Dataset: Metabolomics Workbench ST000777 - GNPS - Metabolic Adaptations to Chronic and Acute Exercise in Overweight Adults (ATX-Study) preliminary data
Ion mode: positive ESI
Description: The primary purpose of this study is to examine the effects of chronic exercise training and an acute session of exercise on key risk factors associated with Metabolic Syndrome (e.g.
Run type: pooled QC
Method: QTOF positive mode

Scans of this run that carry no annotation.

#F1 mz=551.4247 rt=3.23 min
164.9640=2
327.2902=3
399.3610=1
491.1979=5
491.2191=1
491.2563=8
491.3039=22
497.4266=32
533.4606=21
551.4289=100

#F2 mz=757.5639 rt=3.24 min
100.1143=2
301.1482=4
366.1433=4
367.2084=3
367.3072=3
413.2684=100
697.4008=3
697.4238=7
740.6384=2
757.5601=31

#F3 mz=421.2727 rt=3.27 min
94.9920=3
113.0009=12
154.9356=3
169.0265=50
180.9832=3
198.9562=7
238.8791=3
256.9687=9
257.0019=28
272.8962=3
275.0201=5
298.8975=3
300.9948=13
313.9999=6
326.0419=7
338.9707=25
339.0148=3
421.2744=100

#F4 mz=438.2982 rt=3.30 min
113.0012=15
169.0235=59
421.2751=100
421.3002=14
438.3001=25

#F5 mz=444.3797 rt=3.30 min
59.0599=3
209.1211=11
315.1900=73
324.2267=14
427.3084=100
444.3813=91

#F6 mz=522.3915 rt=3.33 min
132.1381=100

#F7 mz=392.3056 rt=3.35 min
57.0727=2
71.0873=3
121.0287=2
149.0231=100
150.0267=48
167.0340=10
168.0384=6
262.1542=2
271.9395=7
279.1602=4
280.1640=7

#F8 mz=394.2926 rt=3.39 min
88.1081=27
135.0835=13
149.0241=20
150.0269=63
151.0284=100
152.0284=36
169.0417=19
169.9058=28
213.9294=69
229.9297=44
271.9658=16
271.9822=22
289.9858=85
309.1968=13
377.2530=28
377.2722=14
377.3175=21
377.3476=21

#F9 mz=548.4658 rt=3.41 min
81.0711=6
95.0827=6
173.1290=8
251.1959=36
273.1709=8
279.2314=16
317.1098=8
401.2205=7
471.2520=21
488.0595=14
488.2435=14
489.2576=33
531.3155=15
531.4274=7
531.4457=28
531.4766=11
539.9128=15
548.4626=100

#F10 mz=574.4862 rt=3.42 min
137.1352=3
277.2187=19
279.2352=17
369.3421=3
413.2622=3
459.3556=3
460.3635=15
473.3639=6
473.3780=3
474.3778=6
487.3820=10
515.3016=27
521.4265=10
539.4378=26
556.4402=3
556.4569=5
557.4525=100
557.4923=3

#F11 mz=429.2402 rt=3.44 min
83.0865=6
281.0100=3
429.2409=100

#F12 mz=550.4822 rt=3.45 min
88.1082=3
205.9817=6
221.0824=4
317.1006=26
318.0965=7
318.1146=14
318.1304=5
449.2461=3
490.2519=100
497.4177=12
515.4478=13
533.4610=37

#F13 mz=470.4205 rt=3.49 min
88.1143=61
100.1162=9
113.0556=5
284.1868=7
389.3738=34
410.1823=4
417.3712=40
435.3764=100

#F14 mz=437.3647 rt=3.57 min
97.0776=2
149.0226=33
150.0305=4
256.9659=100
279.1597=6
280.1659=6
316.9280=8
316.9883=4
317.0109=4
333.0186=2
354.2189=6
376.9895=4
377.0364=13
377.0726=18
377.2005=9
377.2595=7
392.2886=57
420.3025=7

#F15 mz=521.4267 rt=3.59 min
184.0762=18
184.0840=5
400.8734=3
461.1931=20
461.3053=6
477.1726=12
485.3810=12
503.3543=3
521.4288=100

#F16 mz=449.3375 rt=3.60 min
59.0630=30
389.1015=5
449.3362=100

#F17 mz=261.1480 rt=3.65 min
98.9770=100
99.9784=20
116.9169=33
139.9974=6
140.0095=18
141.0033=6
141.0368=6
158.9945=25
159.0434=19
160.0332=25
200.9354=43

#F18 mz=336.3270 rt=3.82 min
79.0533=4
81.0675=10
319.2935=12
336.3308=100

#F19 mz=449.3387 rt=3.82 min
59.0613=23
449.3380=100

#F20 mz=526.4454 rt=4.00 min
88.1129=41
526.4428=100

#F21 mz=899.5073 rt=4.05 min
886.3691=5
890.3565=3
890.3997=3
891.3762=100
892.3895=3

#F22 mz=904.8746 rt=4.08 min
768.2997=3
769.2947=7
809.3269=5
885.3704=12
886.3735=5
887.3763=100
888.3759=15
904.8660=3

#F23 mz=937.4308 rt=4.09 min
767.2773=8
885.3743=100
886.3687=58
902.3672=12
902.4202=3
937.4340=15

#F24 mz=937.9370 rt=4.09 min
88.1125=3
885.3436=61
885.3893=90
886.3740=100
887.3765=9
891.3879=9
902.3962=37
907.3218=6
937.9505=9

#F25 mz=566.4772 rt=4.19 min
88.1124=30
147.1197=2
165.0952=1
283.2093=1
320.1418=2
337.2219=1
369.3451=17
369.3602=15
479.2107=1
479.3758=11
506.3055=12
522.3359=3
531.4542=1
531.4965=2
548.3754=19
566.4760=100

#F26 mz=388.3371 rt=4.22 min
55.0580=3
71.0878=5
88.1117=5
89.0583=2
101.0609=11
111.0437=12
129.0544=37
133.0879=4
147.0678=12
177.1105=3
241.1807=18
259.1884=19
327.0798=5
328.0914=7
371.1951=2
371.2299=25
371.3146=100
388.3385=11

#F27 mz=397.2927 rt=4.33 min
59.0610=1
88.1159=1
173.0459=11
216.8869=5
216.9597=9
256.9683=18
258.9353=3
276.9288=5
285.1724=19
292.9653=3
336.9720=20
397.2957=100

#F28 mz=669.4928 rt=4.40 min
279.1028=14
279.2337=3
486.4276=11
610.3890=13
610.4125=8
610.4308=13
669.4956=100

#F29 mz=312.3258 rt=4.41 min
55.0596=1
57.0743=3
73.0294=4
88.1137=1
121.0675=1
133.0852=4
139.0842=1
149.0207=1
165.0923=2
177.1093=2
183.1023=18
221.1172=1
239.1505=10
267.1400=2
270.1404=1
295.1444=2
295.1888=11
312.3275=100

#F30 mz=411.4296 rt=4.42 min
88.1135=100
223.1514=5
310.1701=40
324.3219=44
353.1988=23
393.3755=37
394.2858=18

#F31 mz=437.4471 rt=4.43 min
88.1132=30
100.1137=19
149.0242=42
150.0300=6
168.0377=4
225.1663=9
256.9632=12
256.9809=2
280.1533=5
317.1773=13
318.1835=5
336.1585=8
377.2758=6
377.2955=15
391.3011=3
392.2878=100
420.3249=6
437.4460=27

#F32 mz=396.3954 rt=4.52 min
59.0633=89
88.1158=11
101.1086=4
102.1249=3
169.9129=3
284.1623=7
309.1969=4
338.3442=15
351.3602=8
379.2020=8
396.3944=100

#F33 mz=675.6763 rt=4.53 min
184.0729=49
185.0758=16
186.0781=8
303.3031=5
321.3179=10
338.3423=100
675.6766=45

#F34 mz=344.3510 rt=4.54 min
88.1156=3
89.0620=5
98.9853=14
133.0884=5
152.0632=4
153.0667=6
168.0545=3
174.9923=15
215.0250=9
250.9979=13
251.0521=2
327.0075=32
327.0789=100
327.2015=13
344.3488=24

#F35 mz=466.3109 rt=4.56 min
91.0559=14
119.0835=32
119.0880=72
293.2025=100
371.2416=28

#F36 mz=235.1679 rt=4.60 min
98.9763=5
113.9500=6
114.9484=4
179.1099=17
219.1407=3
235.1697=100

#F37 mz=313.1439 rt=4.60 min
65.0397=5
91.0541=29
121.0282=13
149.0239=100
192.9115=34
205.0928=87

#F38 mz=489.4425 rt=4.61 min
123.1155=2
204.9797=9
317.1052=11
350.3005=4
400.9350=4
416.3475=12
416.3679=2
472.3392=10
489.4424=100

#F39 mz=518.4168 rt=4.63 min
100.1124=28
123.1137=13
458.2601=8
459.2638=25
518.4240=100

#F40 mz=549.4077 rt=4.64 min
131.0750=5
159.1116=3
169.0914=7
173.1292=4
204.9858=27
273.1180=12
317.1066=81
377.1136=5
489.2313=47
489.2567=100
549.4116=70

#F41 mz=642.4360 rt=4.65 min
105.0675=5
385.2903=27
487.3446=10
505.3571=100
625.4134=62
642.4412=95

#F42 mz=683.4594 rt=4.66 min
59.0630=6
500.4489=22
601.4211=24
623.3220=100
624.4194=6
624.4413=43

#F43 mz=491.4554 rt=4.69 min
55.0580=1
83.0873=3
84.0903=1
88.1155=1
100.1132=32
101.1126=17
123.1184=3
352.3145=1
352.3274=2
371.2354=1
390.3942=1
392.2048=1
392.2831=2
408.2351=1
418.3715=14
445.2601=1
489.8365=1
491.4592=100

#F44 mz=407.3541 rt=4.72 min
141.0547=14
199.0140=16
242.9865=9
285.0238=20
286.9165=10
287.0205=5
407.3517=100

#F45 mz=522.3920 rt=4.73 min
88.1129=2
132.1367=13
350.3564=4
350.3785=8
368.3769=20
368.3986=1
427.3618=6
487.3723=18
504.3708=19
522.3964=100

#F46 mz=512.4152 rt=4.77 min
89.0625=6
102.1264=8
133.0856=10
177.1026=4
240.0857=2
327.2016=28
512.4109=100

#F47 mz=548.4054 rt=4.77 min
363.1322=2
376.3934=26
394.3947=1
394.4156=5
513.3483=3
530.3903=11
548.4043=100

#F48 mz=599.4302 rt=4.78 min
503.4574=4
599.4260=100

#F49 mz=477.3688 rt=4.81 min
59.0614=100

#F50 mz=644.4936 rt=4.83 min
177.1055=4
177.1149=8
459.2636=6
644.5007=100

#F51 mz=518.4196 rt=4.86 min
88.1152=48
100.1116=30
430.3469=42
444.3834=21
445.3733=43
445.3941=100
445.4209=43

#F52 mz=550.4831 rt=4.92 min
88.1122=30
132.1351=5
165.0892=9
204.9833=7
205.9868=8
207.0306=3
221.0892=6
281.0500=8
295.1048=5
317.1039=31
318.1099=28
377.1139=4
378.1280=7
413.2614=6
489.2426=17
490.2567=82
519.2327=4
550.4846=100

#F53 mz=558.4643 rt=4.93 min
88.1151=4
292.2010=21
558.4574=100

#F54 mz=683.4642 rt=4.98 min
59.0652=4
563.3138=3
623.2367=3
683.4608=100

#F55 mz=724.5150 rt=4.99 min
100.1120=4
724.5223=100

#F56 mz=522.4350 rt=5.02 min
59.0614=3
88.1133=24
132.1385=100
184.0713=24
311.2924=12
325.1066=31
341.0121=3
372.9788=3
505.3817=15

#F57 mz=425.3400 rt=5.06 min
102.1296=32
172.9789=100
239.1507=57
244.9166=49
271.9373=52
365.2424=20

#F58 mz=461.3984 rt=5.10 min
59.0662=2
153.0533=7
419.3475=33
461.3925=100

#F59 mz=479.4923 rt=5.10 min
88.0772=5
88.1129=100
89.1136=24
317.3163=3
479.4891=73

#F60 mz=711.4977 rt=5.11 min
59.0646=100

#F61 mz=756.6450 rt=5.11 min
184.0753=6
366.3652=47
366.3819=18
391.2890=8
391.3019=17
638.4271=11
638.4628=21
639.4600=32
697.5223=39
698.5234=100

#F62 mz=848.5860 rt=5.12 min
184.0723=8
518.4680=1
665.4778=1
665.5024=4
788.4747=8
789.4639=2
789.5023=12
830.5539=12
830.5814=4
848.5790=100

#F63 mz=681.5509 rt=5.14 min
468.4572=1
468.4799=4
492.4940=2
498.4800=11
498.4994=2
519.4877=2
622.4824=32
664.4556=4
681.5551=100

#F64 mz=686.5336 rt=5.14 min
184.0689=3
184.0804=3
675.5291=44
675.5517=16
686.5282=100

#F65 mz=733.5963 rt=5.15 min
184.0745=33
675.5453=100
733.5909=37

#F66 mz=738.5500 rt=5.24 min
184.0730=54
185.0672=9
185.0768=5
263.2361=6
281.2401=7
545.5071=8
680.5156=27
680.5378=54
703.5050=9
721.5276=100

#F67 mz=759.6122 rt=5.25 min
184.0732=23
701.5599=100
759.6136=18

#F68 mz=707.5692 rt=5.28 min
317.2014=1
413.2684=1
474.4689=2
494.4950=3
524.5063=14
524.5366=2
648.4916=20
648.5200=9
707.5687=100

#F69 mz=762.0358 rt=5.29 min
184.0740=24
444.2126=4
473.2784=5
503.2937=10
540.4514=5
540.4966=10
541.4904=7
664.4805=8
665.4785=7
702.5756=19
703.5612=100
723.5445=40
723.5822=4
724.5366=13
724.5594=7
731.5136=14
732.0208=10
762.0447=44

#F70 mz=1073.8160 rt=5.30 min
540.4724=6
664.4677=16
723.5430=100
724.5504=4
1073.8187=52

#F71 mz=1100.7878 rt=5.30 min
540.4760=4
541.4714=1
664.4711=10
664.4876=5
723.5377=44
724.5090=4
724.5518=24
725.5338=2
777.5048=6
863.4965=5
1100.7948=100

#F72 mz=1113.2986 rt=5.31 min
540.4957=6
664.4725=13
665.4718=3
723.5460=69
724.5203=3
724.5374=5
724.5631=4
725.5844=3
802.4765=2
802.5057=7
1082.3074=13
1083.3154=4
1113.3020=100

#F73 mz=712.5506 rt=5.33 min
59.0618=11
184.0738=64
507.4970=5
518.5008=11
529.4826=52
540.4670=16
540.4873=7
541.4796=7
652.4436=7
652.4654=10
653.4762=100
664.4768=25
665.4724=13
700.4960=15
701.4808=9
701.5594=86
702.5643=19
707.5295=6

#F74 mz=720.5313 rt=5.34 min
149.0257=3
184.0712=3
205.0865=2
262.2533=1
280.2620=2
313.1422=5
391.2721=1
461.7920=4
500.4839=9
518.4979=7
579.5217=3
636.4183=2
680.4098=2
680.4345=3
685.5377=2
690.9909=7
702.5638=1
720.5314=100
